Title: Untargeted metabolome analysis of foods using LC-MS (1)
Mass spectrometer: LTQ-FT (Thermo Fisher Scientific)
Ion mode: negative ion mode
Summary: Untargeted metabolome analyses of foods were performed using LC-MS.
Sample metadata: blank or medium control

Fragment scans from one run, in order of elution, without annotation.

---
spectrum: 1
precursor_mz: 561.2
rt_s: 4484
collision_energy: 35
mz_values: [429.2,476.0,498.0,507.3,514.3,515.3,524.4,525.3,542.7,543.8]
intensity_values: [10,10,11,9,25,100,15,10,29,9]

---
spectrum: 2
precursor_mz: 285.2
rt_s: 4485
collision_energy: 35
mz_values: [92.9,199.3,223.2,225.2,239.2,241.2,249.3,267.1,268.0,269.2]
intensity_values: [5,4,10,6,6,100,13,95,9,38]

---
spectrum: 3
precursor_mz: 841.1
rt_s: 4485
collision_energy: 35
mz_values: [414.4,482.5,487.3,509.4,744.3,782.4,794.9,804.7,812.7,824.0]
intensity_values: [31,36,100,48,29,49,46,30,43,59]

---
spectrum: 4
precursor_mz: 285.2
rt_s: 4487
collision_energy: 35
mz_values: [225.2,239.1,241.2,249.3,266.6,267.3,268.1,269.2]
intensity_values: [7,5,96,11,6,100,7,45]

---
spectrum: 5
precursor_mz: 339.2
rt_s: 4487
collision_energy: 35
mz_values: [183.0,271.5,291.4,295.3,321.4,323.3]
intensity_values: [6,5,3,13,100,13]

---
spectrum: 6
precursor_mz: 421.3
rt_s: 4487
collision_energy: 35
mz_values: [339.4,341.4,347.2,357.3,363.1,375.0,376.1,377.3,385.4,403.1]
intensity_values: [32,87,19,100,19,29,23,25,21,99]

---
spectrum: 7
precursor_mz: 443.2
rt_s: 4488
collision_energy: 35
mz_values: [348.1,353.3,355.5,379.6,397.3,401.0,406.3,407.3,424.8,425.6]
intensity_values: [57,100,53,46,76,62,56,86,87,82]

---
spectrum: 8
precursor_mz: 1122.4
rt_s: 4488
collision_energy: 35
mz_values: [1025.9,1064.7,1084.0,1104.3]
intensity_values: [70,35,36,100]

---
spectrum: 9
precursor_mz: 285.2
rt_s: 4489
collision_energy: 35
mz_values: [92.9,223.3,225.2,239.3,241.2,249.3,267.2,268.3,269.2]
intensity_values: [4,3,10,6,96,6,100,8,38]

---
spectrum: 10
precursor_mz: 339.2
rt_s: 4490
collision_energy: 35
mz_values: [183.0,295.3,321.2,322.1,323.3]
intensity_values: [6,5,100,10,26]

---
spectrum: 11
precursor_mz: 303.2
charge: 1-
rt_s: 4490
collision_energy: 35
mz_values: [285.2]
intensity_values: [100]

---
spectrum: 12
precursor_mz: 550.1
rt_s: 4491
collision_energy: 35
mz_values: [201.8,219.8,454.3,483.2,504.0,506.3,510.1,514.2,532.2,533.2]
intensity_values: [16,58,100,19,27,27,13,35,51,15]

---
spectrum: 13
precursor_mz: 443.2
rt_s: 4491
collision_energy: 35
mz_values: [301.1,353.4,355.2,397.4,398.7,407.1,408.2,425.3,433.8,441.3]
intensity_values: [30,53,31,49,29,67,27,100,38,43]

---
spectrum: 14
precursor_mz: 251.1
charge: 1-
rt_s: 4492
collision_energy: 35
mz_values: [183.1,193.3,205.0,207.1,208.0,209.0,222.1,223.2,233.3,251.1]
intensity_values: [5,4,8,10,5,6,11,7,5,100]

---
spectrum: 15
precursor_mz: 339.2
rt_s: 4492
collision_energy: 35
mz_values: [183.1,292.9,295.1,321.3,323.3]
intensity_values: [6,8,8,100,14]

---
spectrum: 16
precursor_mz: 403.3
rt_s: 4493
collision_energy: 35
mz_values: [205.0,219.4,339.2,357.2,359.2,367.3,375.2,379.9,385.3,403.2]
intensity_values: [16,14,15,100,48,15,9,11,59,10]

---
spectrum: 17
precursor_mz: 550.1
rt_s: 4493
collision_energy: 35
mz_values: [201.9,219.8,420.0,454.2,504.2,507.1,513.0,514.3,531.6,532.5]
intensity_values: [8,75,8,100,33,6,10,17,31,16]

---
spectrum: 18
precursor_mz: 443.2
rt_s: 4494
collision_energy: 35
mz_values: [277.3,313.4,353.0,397.2,398.7,399.4,407.4,424.2,425.2,426.1]
intensity_values: [27,30,37,65,56,57,91,43,100,25]

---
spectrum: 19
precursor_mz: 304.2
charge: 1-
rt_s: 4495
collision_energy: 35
mz_values: [285.3,286.3,288.3]
intensity_values: [32,100,3]

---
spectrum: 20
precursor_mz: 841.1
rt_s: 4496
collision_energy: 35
mz_values: [482.0,557.8,672.5,759.2,767.6,776.0,795.0,805.4,809.4,822.1]
intensity_values: [32,40,35,49,29,46,84,100,54,84]

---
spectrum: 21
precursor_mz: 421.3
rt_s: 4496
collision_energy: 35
mz_values: [325.3,334.8,339.3,341.3,357.5,371.3,375.1,385.3,386.2,403.2]
intensity_values: [29,13,33,25,85,20,34,14,22,100]

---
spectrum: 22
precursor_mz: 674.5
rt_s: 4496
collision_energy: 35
mz_values: [563.3,573.4,607.2,610.4,627.7,628.8,636.6,638.3,650.0,656.4]
intensity_values: [33,26,32,61,33,49,36,90,37,100]

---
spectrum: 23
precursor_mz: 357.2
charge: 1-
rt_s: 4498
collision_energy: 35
mz_values: [271.2,313.4,323.3,339.3,340.5,341.2]
intensity_values: [3,3,5,100,4,16]

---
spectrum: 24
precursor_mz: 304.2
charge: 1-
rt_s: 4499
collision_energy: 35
mz_values: [285.3,286.2]
intensity_values: [31,100]

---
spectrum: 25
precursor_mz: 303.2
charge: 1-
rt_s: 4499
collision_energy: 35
mz_values: [285.2]
intensity_values: [100]

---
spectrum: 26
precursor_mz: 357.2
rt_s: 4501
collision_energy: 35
mz_values: [271.3,285.0,299.3,311.1,323.4,329.4,339.3,340.6,341.3]
intensity_values: [4,7,5,4,9,3,100,3,19]

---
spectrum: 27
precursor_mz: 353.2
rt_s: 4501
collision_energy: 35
mz_values: [243.0,257.3,259.3,277.0,283.3,309.2,311.2,317.2,335.3,337.2]
intensity_values: [3,4,12,3,3,7,9,3,100,21]

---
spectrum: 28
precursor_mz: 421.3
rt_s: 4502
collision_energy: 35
mz_values: [187.2,319.1,325.3,339.3,355.2,357.3,363.2,375.1,403.3,405.6]
intensity_values: [20,13,25,13,18,26,12,17,100,12]

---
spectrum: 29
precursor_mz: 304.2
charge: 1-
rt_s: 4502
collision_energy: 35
mz_values: [285.3,286.2]
intensity_values: [26,100]

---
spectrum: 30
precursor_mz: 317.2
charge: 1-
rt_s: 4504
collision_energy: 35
mz_values: [299.3]
intensity_values: [100]

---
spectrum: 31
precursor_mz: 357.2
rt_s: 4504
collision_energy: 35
mz_values: [215.0,285.2,313.3,323.3,339.3,341.2]
intensity_values: [3,5,3,9,100,15]

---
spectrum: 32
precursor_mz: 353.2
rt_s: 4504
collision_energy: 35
mz_values: [215.0,241.2,243.2,259.4,283.4,307.0,308.6,309.5,335.3,337.4]
intensity_values: [3,4,8,11,6,4,3,7,100,24]

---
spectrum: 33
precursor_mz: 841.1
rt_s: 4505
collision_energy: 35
mz_values: [551.1,572.1,630.6,645.6,749.6,794.7,797.5,809.2,823.1,823.9]
intensity_values: [35,41,43,38,31,42,29,89,100,81]

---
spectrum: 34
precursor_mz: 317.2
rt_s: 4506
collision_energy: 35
mz_values: [299.2]
intensity_values: [100]

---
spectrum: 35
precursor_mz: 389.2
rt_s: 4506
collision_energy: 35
mz_values: [191.0,233.0,261.3,275.1,289.3,295.1,303.2,343.2,353.5,371.2]
intensity_values: [8,16,11,33,24,7,7,13,10,100]

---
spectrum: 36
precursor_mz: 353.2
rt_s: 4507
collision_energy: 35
mz_values: [241.2,259.3,283.2,297.4,307.0,309.1,317.0,335.3,336.2,337.3]
intensity_values: [7,17,4,4,9,10,5,100,6,20]

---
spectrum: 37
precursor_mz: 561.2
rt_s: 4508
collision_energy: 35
mz_values: [341.4,373.2,434.2,469.2,473.9,499.3,503.3,513.6,515.2,516.2]
intensity_values: [29,19,39,23,27,20,42,47,100,59]

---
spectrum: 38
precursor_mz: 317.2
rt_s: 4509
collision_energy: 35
mz_values: [299.2]
intensity_values: [100]

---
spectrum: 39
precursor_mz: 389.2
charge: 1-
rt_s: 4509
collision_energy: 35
mz_values: [233.3,247.2,261.2,275.2,289.3,343.1,353.5,370.6,371.3,372.3]
intensity_values: [19,16,21,29,30,18,15,13,100,15]

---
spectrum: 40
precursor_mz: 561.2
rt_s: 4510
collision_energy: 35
mz_values: [359.0,445.1,471.7,480.3,497.2,502.9,515.0,517.3,543.1,555.0]
intensity_values: [16,13,18,13,9,16,100,15,19,35]

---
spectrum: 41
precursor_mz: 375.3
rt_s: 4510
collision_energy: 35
mz_values: [180.9,217.1,277.3,303.1,329.2,331.3,339.4,343.2,357.3,359.4]
intensity_values: [6,6,6,6,13,24,12,7,100,16]

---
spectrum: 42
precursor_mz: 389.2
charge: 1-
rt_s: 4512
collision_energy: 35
mz_values: [129.0,261.3,275.2,289.3,303.3,329.4,343.6,353.2,371.2,372.4]
intensity_values: [12,14,15,28,12,15,12,28,100,23]

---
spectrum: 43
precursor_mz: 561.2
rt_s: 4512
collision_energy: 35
mz_values: [213.1,284.9,306.5,368.9,389.1,465.2,476.1,479.2,515.2,542.6]
intensity_values: [26,22,29,26,18,27,17,17,100,28]

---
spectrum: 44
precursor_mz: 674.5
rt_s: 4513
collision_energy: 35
mz_values: [314.1,370.2,445.9,517.5,596.4,621.6,628.2,637.8,656.2,657.5]
intensity_values: [23,20,22,22,35,30,50,39,100,46]

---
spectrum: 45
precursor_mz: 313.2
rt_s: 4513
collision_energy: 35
mz_values: [197.1,245.1,251.3,253.2,267.1,269.1,279.3,285.2,295.1,297.2]
intensity_values: [12,8,13,13,24,33,8,11,100,21]

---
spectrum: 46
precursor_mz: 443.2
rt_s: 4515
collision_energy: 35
mz_values: [353.3,387.5,397.1,398.6,399.4,406.3,407.3,408.2,425.5,426.5]
intensity_values: [81,27,60,41,61,31,65,100,72,20]

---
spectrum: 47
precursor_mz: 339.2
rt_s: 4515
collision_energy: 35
mz_values: [183.1,271.4,295.3,321.2,323.4]
intensity_values: [6,4,9,100,19]

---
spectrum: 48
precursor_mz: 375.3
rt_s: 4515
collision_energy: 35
mz_values: [197.5,243.1,255.1,289.9,297.3,329.3,339.3,343.2,357.3,359.3]
intensity_values: [4,5,7,4,7,7,10,11,100,10]

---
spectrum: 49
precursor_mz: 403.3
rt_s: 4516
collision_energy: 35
mz_values: [293.1,320.1,329.3,339.5,357.2,359.3,367.1,384.3,385.1,387.2]
intensity_values: [10,5,11,17,44,7,8,15,100,21]

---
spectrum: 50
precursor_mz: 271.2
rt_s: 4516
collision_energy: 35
mz_values: [183.1,209.3,210.9,225.3,227.1,243.2,251.2,253.3,255.1]
intensity_values: [3,13,5,26,31,4,11,100,9]

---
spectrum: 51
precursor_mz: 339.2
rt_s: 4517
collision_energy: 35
mz_values: [183.2,293.1,295.2,321.2,322.0,323.4]
intensity_values: [6,3,6,100,5,23]

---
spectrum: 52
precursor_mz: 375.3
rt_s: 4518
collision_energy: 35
mz_values: [259.4,271.6,297.3,315.1,331.1,338.6,341.4,343.4,357.3,359.4]
intensity_values: [5,7,10,7,10,5,6,17,100,8]

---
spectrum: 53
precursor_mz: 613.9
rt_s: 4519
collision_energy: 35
mz_values: [317.1,383.1,517.3,529.4,550.2,567.2,577.3,595.2,596.0,604.6]
intensity_values: [34,29,48,65,50,67,49,100,72,35]

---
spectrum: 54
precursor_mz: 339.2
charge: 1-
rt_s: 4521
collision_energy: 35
mz_values: [183.0,293.5,295.2,303.3,321.2,321.9,323.3]
intensity_values: [5,3,8,4,100,3,16]

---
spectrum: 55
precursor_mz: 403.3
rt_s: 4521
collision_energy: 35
mz_values: [233.2,326.9,339.1,339.8,357.1,359.2,367.4,368.4,385.3,387.5]
intensity_values: [8,15,31,8,30,14,11,8,100,9]

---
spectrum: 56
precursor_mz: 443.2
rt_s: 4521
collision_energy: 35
mz_values: [257.1,335.3,353.3,389.5,397.0,406.4,407.1,408.2,424.5,425.7]
intensity_values: [31,25,54,43,41,32,44,28,35,100]

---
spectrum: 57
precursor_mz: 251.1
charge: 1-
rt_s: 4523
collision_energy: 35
mz_values: [149.2,179.3,195.2,207.1,208.1,209.3,222.3,223.1,233.1,251.2]
intensity_values: [2,3,2,15,3,5,2,6,4,100]

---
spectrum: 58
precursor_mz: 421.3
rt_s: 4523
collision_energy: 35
mz_values: [323.3,339.3,343.4,353.1,357.3,375.2,376.9,377.7,385.0,403.3]
intensity_values: [17,46,14,15,73,57,13,22,19,100]

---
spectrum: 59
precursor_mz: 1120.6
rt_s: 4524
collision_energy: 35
mz_values: [1074.6,1101.8]
intensity_values: [67,100]

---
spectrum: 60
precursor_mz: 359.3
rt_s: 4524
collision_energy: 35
mz_values: [315.2,341.3,342.2,343.3]
intensity_values: [5,100,3,10]
